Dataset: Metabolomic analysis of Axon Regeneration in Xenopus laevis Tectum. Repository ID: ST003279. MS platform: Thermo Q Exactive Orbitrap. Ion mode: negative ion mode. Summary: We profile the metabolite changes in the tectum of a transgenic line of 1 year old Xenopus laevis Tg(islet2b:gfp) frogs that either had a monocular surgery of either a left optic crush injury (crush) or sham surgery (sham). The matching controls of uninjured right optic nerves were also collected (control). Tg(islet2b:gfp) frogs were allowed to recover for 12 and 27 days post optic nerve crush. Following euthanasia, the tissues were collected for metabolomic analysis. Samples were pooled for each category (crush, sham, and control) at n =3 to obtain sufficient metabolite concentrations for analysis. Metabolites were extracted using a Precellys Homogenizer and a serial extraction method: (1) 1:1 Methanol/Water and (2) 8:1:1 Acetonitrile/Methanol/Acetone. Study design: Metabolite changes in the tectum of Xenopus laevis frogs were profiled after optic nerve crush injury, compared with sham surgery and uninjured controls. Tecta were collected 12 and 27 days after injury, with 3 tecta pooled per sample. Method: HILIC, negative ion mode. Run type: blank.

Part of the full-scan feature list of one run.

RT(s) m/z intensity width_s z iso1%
169 146.965 3.1e3 16 - -
169 167.931 3.1e3 16 - -
169 138.019 2.8e3 24 - -
169 279.056 2.8e3 22 - -
169 183.920 2.8e3 20 - -
169 183.848 2.6e3 16 - -
169 211.058 2.6e3 14 - -
169 337.996 2.5e3 23 - -
169 118.991 2.4e3 66 - -
169 180.876 2.3e3 7 - -
169 231.984 2.1e3 11 - -
169 359.199 2.1e3 16 - -
169 373.215 2.1e3 14 - -
169 71.520 1.8e3 14 - -
172 153.991 2.2e4 13 - -
172 118.004 2.1e4 22 - -
172 218.817 2.0e4 14 - -
172 176.817 2.0e4 20 - -
172 418.081 1.8e4 24 1 18
172 232.109 1.7e4 20 - -
172 134.867 1.4e4 11 - -
172 214.880 1.4e4 12 - -
172 228.994 1.4e4 26 - -
172 241.758 1.3e4 12 - -
172 437.688 1.2e4 12 - -
172 277.131 1.1e4 13 - -
172 311.169 1.0e4 31 - -
172 316.948 1.0e4 20 - -
172 102.956 9.8e3 12 - -
172 182.988 9.1e3 26 - -
172 239.760 9.0e3 13 - -
172 91.004 8.3e3 13 - -
172 249.099 8.0e3 14 - -
172 131.989 8.0e3 16 - -
172 172.093 7.8e3 22 - -
172 209.061 7.7e3 12 - -
172 164.899 7.0e3 22 - -
172 368.084 6.8e3 12 - -
172 219.091 6.4e3 12 - -
172 179.841 5.9e3 16 - -
172 433.236 5.7e3 22 - -
172 438.244 5.7e3 12 - -
172 236.081 5.6e3 12 - -
172 257.047 5.5e3 13 - -
172 362.970 5.4e3 136 - -
172 126.904 4.9e3 12 - -
172 518.075 4.5e3 22 - -
172 146.907 4.5e3 37 - -
172 150.941 4.2e3 46 - -
172 210.884 4.1e3 29 - -
172 180.813 4.0e3 22 - -
172 146.891 4.0e3 29 - -
172 171.831 3.7e3 14 - -
172 395.176 3.5e3 24 - -
172 275.824 3.3e3 51 - -
172 272.062 3.3e3 17 - -
172 90.009 3.3e3 20 - -
172 135.075 3.2e3 31 - -
172 226.978 3.2e3 144 - -
172 429.145 3.1e3 19 - -
172 173.083 3.1e3 24 - -
172 512.296 3.1e3 27 - -
172 302.029 3.0e3 12 - -
172 157.967 2.8e3 18 - -
172 235.078 2.7e3 31 - -
172 311.956 2.4e3 69 - -
172 326.188 2.4e3 27 - -
172 87.731 1.7e3 13 - -
172 789.548 1.6e3 33 - -
174 336.078 2.1e4 104 - -
174 129.975 1.2e4 20 - -
174 105.018 9.0e3 13 - -
174 224.827 6.9e3 29 - -
174 222.811 6.8e3 16 - -
174 203.844 5.6e3 13 - -
174 207.918 5.1e3 22 - -
174 238.932 4.7e3 15 - -
174 297.153 4.1e3 33 - -
174 415.647 4.0e3 15 - -
174 789.568 3.5e3 8 - -
174 181.837 3.3e3 57 - -
174 215.800 3.3e3 13 - -
174 265.750 2.9e3 19 - -
174 179.840 2.9e3 43 - -
174 486.069 2.7e3 41 - -
174 124.954 2.7e3 53 - -
174 88.987 2.3e3 54 - -
174 102.901 2.2e3 32 - -
174 158.987 2.0e3 48 - -
176 84.989 8.4e3 33 - -
176 224.983 7.7e3 17 - -
178 312.732 9.6e3 10 - -
181 352.073 1.8e4 38 - -
181 137.008 1.5e4 11 - -
181 118.014 1.1e4 11 - -
181 196.947 8.0e3 13 - -
181 208.987 7.2e3 152 - -
181 264.935 6.4e3 39 - -
181 273.827 4.6e3 40 - -
184 91.026 3.4e3 17 - -
184 264.136 3.0e3 40 - -
186 195.806 1.8e4 13 - -
186 294.982 1.7e4 140 - -
186 178.880 1.7e4 39 - -
186 195.816 1.6e4 9 - -
186 218.817 1.6e4 39 - -
186 260.141 1.3e4 40 - -
186 314.113 1.2e4 55 1 15
186 209.061 9.1e3 26 - -
186 132.864 9.1e3 9 - -
186 92.927 8.0e3 14 - -
186 131.989 6.1e3 72 - -
186 88.003 6.0e3 17 - -
186 104.953 5.5e3 21 - -
186 208.059 4.7e3 23 - -
186 94.924 4.6e3 23 - -
186 100.904 3.7e3 58 - -
186 131.035 3.6e3 11 - -
186 75.007 3.5e3 11 - -
186 172.075 3.5e3 18 - -
186 296.982 3.4e3 150 - -
186 172.079 3.2e3 15 - -
186 197.733 3.0e3 12 - -
186 231.818 3.0e3 116 - -
186 84.957 2.8e3 48 - -
186 89.023 2.8e3 7 - -
186 337.081 2.7e3 41 - -
186 172.100 2.7e3 18 - -
186 230.986 2.6e3 110 - -
186 256.042 2.6e3 16 - -
186 132.826 2.0e3 15 - -
186 189.892 1.6e3 15 - -
189 153.991 2.1e4 62 - -
189 118.004 2.1e4 68 - -
189 105.959 2.1e4 21 - -
189 383.158 2.1e4 59 - -
189 250.112 2.0e4 59 - -
189 443.679 1.9e4 12 - -
189 222.080 1.9e4 62 1 15
189 110.999 1.9e4 62 - -
189 102.956 1.4e4 21 - -
189 270.065 1.2e4 68 - -
189 437.688 1.2e4 14 - -
189 259.816 1.2e4 14 - -
189 231.071 1.1e4 14 - -
189 172.082 1.0e4 11 - -
189 121.003 1.0e4 68 - -
189 246.125 9.8e3 40 - -
189 277.131 8.0e3 57 - -
189 467.716 7.4e3 9 - -
189 321.103 7.2e3 39 - -
189 469.713 7.1e3 9 - -
189 445.676 6.9e3 35 - -
189 130.956 6.7e3 38 - -
189 249.099 6.5e3 70 - -
189 318.087 5.9e3 62 - -
189 219.091 5.5e3 39 - -
189 238.093 4.9e3 61 - -
189 413.650 4.7e3 14 - -
189 471.710 4.4e3 18 - -
189 411.653 4.1e3 21 - -
189 90.993 4.1e3 21 - -
189 504.711 4.0e3 18 - -
189 423.208 3.9e3 41 - -
189 91.025 3.8e3 32 - -
189 182.022 3.5e3 42 - -
189 117.020 3.5e3 15 - -
189 454.677 3.5e3 9 - -
189 90.009 3.1e3 22 - -
189 506.708 3.1e3 36 - -
189 121.912 2.9e3 34 - -
189 144.056 2.6e3 40 - -
189 345.983 2.4e3 75 - -
189 237.099 2.3e3 61 - -
189 94.003 2.2e3 16 - -
189 468.078 2.2e3 52 - -
189 132.019 2.1e3 70 - -
189 353.213 1.8e3 11 - -
191 197.802 2.0e4 18 - -
191 195.806 1.8e4 18 - -
191 339.233 1.7e4 38 - -
191 195.815 1.3e4 21 - -
191 232.109 1.3e4 50 - -
191 162.902 1.1e4 74 - -
191 135.019 1.0e4 62 - -
191 293.090 9.6e3 57 - -
191 300.032 7.1e3 53 - -
191 287.078 6.2e3 58 - -
191 131.035 5.8e3 9 - -
191 118.930 5.7e3 23 - -
191 179.841 5.3e3 15 - -
191 140.912 4.5e3 26 - -
191 287.152 4.1e3 18 - -
191 126.904 3.8e3 61 - -
191 300.093 3.3e3 72 - -
191 197.835 3.1e3 23 - -
191 108.901 3.0e3 16 - -
191 112.997 2.9e3 13 - -
191 218.088 2.8e3 50 - -
191 433.236 2.7e3 41 - -
191 188.897 2.6e3 28 - -
191 197.882 2.6e3 79 - -
191 156.873 2.5e3 28 - -
191 112.972 2.5e3 15 - -
191 165.902 2.4e3 27 - -
191 395.176 2.3e3 57 - -
191 195.839 2.3e3 58 - -
191 145.050 1.9e3 55 - -
191 120.927 1.7e3 18 - -
191 301.100 1.7e3 20 - -
191 279.056 1.6e3 33 - -
191 87.728 1.5e3 26 - -
193 164.899 6.0e3 71 - -
193 171.831 3.4e3 33 - -
193 154.923 1.5e3 52 - -
195 194.855 2.3e3 50 - -
195 90.996 2.3e3 23 - -
195 312.172 1.5e3 11 - -
197 107.993 2.1e4 27 - -
197 298.097 1.7e4 62 1 13
197 298.943 1.5e4 37 - -
197 284.081 1.1e4 68 - -
197 162.841 8.8e3 18 - -
197 144.894 7.6e3 71 - -
197 263.115 6.4e3 59 - -
197 135.004 6.0e3 28 - -
197 438.244 5.1e3 29 - -
197 236.081 4.4e3 61 - -
197 384.161 4.2e3 36 - -
197 157.967 4.0e3 21 - -
197 210.071 3.4e3 24 - -
197 107.985 3.1e3 37 - -
197 432.097 2.9e3 39 - -
197 211.058 2.6e3 63 - -
197 243.796 2.6e3 18 - -
197 311.956 2.3e3 60 - -
197 259.044 2.2e3 36 - -
197 237.088 1.9e3 39 - -
197 194.924 1.8e3 11 - -
197 87.731 1.8e3 18 - -
197 423.223 1.4e3 27 - -
200 197.803 1.8e4 16 - -
200 172.084 1.7e4 14 - -
200 236.096 1.5e4 59 - -
200 316.948 7.4e3 23 - -
200 137.008 6.4e3 16 - -
200 180.878 5.7e3 41 - -
200 368.084 5.5e3 69 - -
200 340.237 4.1e3 36 - -
200 131.035 3.8e3 9 - -
200 302.028 3.8e3 12 - -
200 258.054 3.5e3 74 - -
200 245.752 3.5e3 42 - -
200 245.793 3.4e3 75 - -
200 148.906 3.0e3 11 - -
200 208.069 3.0e3 23 - -
200 251.115 3.0e3 63 - -
200 159.886 2.2e3 52 - -
200 161.864 1.9e3 30 - -
207 172.147 4.4e3 38 - -
207 172.110 4.1e3 23 - -
209 91.876 1.7e3 20 - -
211 518.075 3.8e3 16 - -
211 131.035 3.5e3 42 - -
211 335.999 3.5e3 48 - -
211 436.072 2.9e3 41 - -
211 379.109 2.1e3 57 - -
211 132.908 1.6e3 23 - -
211 326.188 1.4e3 27 - -
211 110.933 1.3e3 20 - -
211 308.998 1.3e3 41 - -
214 206.012 1.9e4 72 - -
214 224.803 1.8e4 42 - -
214 105.959 1.7e4 16 - -
214 156.056 1.4e4 16 - -
214 195.806 1.3e4 25 - -
214 382.164 1.2e4 63 - -
214 195.816 1.0e4 9 - -
214 288.088 3.2e3 30 - -
214 172.111 2.6e3 31 - -
214 197.836 2.1e3 30 - -
214 300.001 2.1e3 36 - -
214 150.002 1.8e3 36 - -
214 110.898 1.6e3 24 - -
214 415.647 1.6e3 15 - -
214 138.019 1.5e3 15 - -
216 256.043 2.4e3 32 - -
216 214.833 1.8e3 31 - -
216 315.116 1.8e3 18 - -
216 195.992 1.6e3 60 - -
216 141.893 1.4e3 31 - -
222 87.723 1.5e3 18 - -
224 142.896 1.8e4 27 - -
224 155.970 1.3e4 43 - -
224 156.056 1.1e4 16 - -
224 158.870 7.2e3 32 - -
224 179.862 6.6e3 78 - -
224 312.731 5.9e3 9 - -
224 180.812 5.5e3 42 - -
224 187.894 5.2e3 74 - -
224 229.791 4.7e3 12 - -
224 173.094 4.5e3 43 - -
224 181.860 4.1e3 35 - -
224 139.896 4.0e3 66 - -
224 160.867 3.5e3 44 - -
224 233.827 2.2e3 11 - -
224 160.868 2.2e3 48 - -
224 789.506 2.0e3 23 - -
224 112.972 1.8e3 36 - -
224 199.846 1.8e3 18 - -
224 162.865 1.7e3 18 - -
224 237.795 1.6e3 29 - -
227 179.902 1.9e4 43 - -
227 176.817 1.9e4 65 - -
227 182.896 1.9e4 14 - -
227 195.815 1.7e4 23 - -
227 186.001 1.6e4 52 - -
227 132.869 1.6e4 16 - -
227 214.880 1.5e4 23 - -
227 185.865 1.5e4 58 - -
227 309.959 1.4e4 75 - -
227 127.896 1.4e4 12 - -
227 132.864 1.3e4 21 - -
227 126.880 1.3e4 12 - -
227 204.944 1.1e4 12 - -
227 258.916 1.1e4 14 - -
227 159.878 9.5e3 29 - -
227 157.862 9.3e3 21 - -
227 145.941 9.2e3 27 - -
227 188.933 9.0e3 10 - -
227 222.830 8.1e3 29 - -
227 181.899 7.8e3 31 - -
227 248.887 7.0e3 66 - -
227 177.844 7.0e3 53 - -
227 161.875 7.0e3 12 - -
227 128.877 6.7e3 12 - -
227 141.867 6.6e3 42 - -
227 224.827 6.6e3 69 - -
227 208.826 6.2e3 29 - -
227 336.859 6.2e3 10 - -
227 179.841 6.0e3 73 - -
227 199.800 5.9e3 14 - -
227 210.824 5.7e3 46 - -
227 174.864 5.7e3 31 - -
227 203.844 5.6e3 14 - -
227 197.889 5.4e3 10 - -
227 159.859 5.2e3 20 - -
227 216.877 5.1e3 39 - -
227 161.849 4.8e3 21 - -
227 146.907 4.7e3 67 - -
227 138.906 4.6e3 12 - -
227 225.897 4.5e3 31 - -
227 326.830 4.2e3 25 - -
227 178.904 4.1e3 7 - -
227 143.864 4.1e3 29 - -
227 135.912 3.9e3 25 - -
227 332.922 3.5e3 29 - -
227 171.831 3.5e3 16 - -
227 204.791 3.3e3 38 - -
227 132.826 3.1e3 18 - -
227 194.924 3.0e3 23 - -
227 183.848 2.8e3 29 - -
227 240.855 2.8e3 58 - -
227 182.810 2.8e3 59 - -
227 226.824 2.7e3 56 - -
227 269.746 2.7e3 58 - -
227 197.733 2.5e3 55 - -
227 184.886 2.4e3 25 - -
227 316.801 2.2e3 37 - -
227 156.873 2.1e3 21 - -
227 173.867 2.1e3 27 - -
227 124.954 2.1e3 33 - -
227 181.838 2.1e3 52 - -
227 208.786 2.1e3 51 - -
227 122.893 1.9e3 57 - -
227 247.790 1.8e3 45 - -
227 789.528 1.6e3 23 - -
229 177.865 1.3e4 66 - -
229 213.803 6.7e3 64 - -
229 179.980 2.5e3 20 - -
229 172.095 2.0e3 9 - -
229 197.923 1.7e3 33 - -
232 197.803 2.0e4 23 - -
232 241.758 1.4e4 74 - -
232 134.861 1.4e4 31 - -
232 158.978 1.3e4 27 1 15
232 239.760 1.1e4 75 - -
232 243.755 1.1e4 71 - -
232 132.864 9.5e3 16 - -
232 199.810 9.3e3 14 - -
232 199.800 8.6e3 23 - -
232 199.801 8.4e3 20 - -
232 202.802 7.3e3 75 - -
232 211.806 6.4e3 62 - -
232 134.868 6.2e3 29 - -
232 445.676 5.0e3 9 - -
232 252.014 4.1e3 34 - -
232 230.766 3.0e3 64 - -
232 197.780 3.0e3 14 - -
232 256.057 2.9e3 21 - -
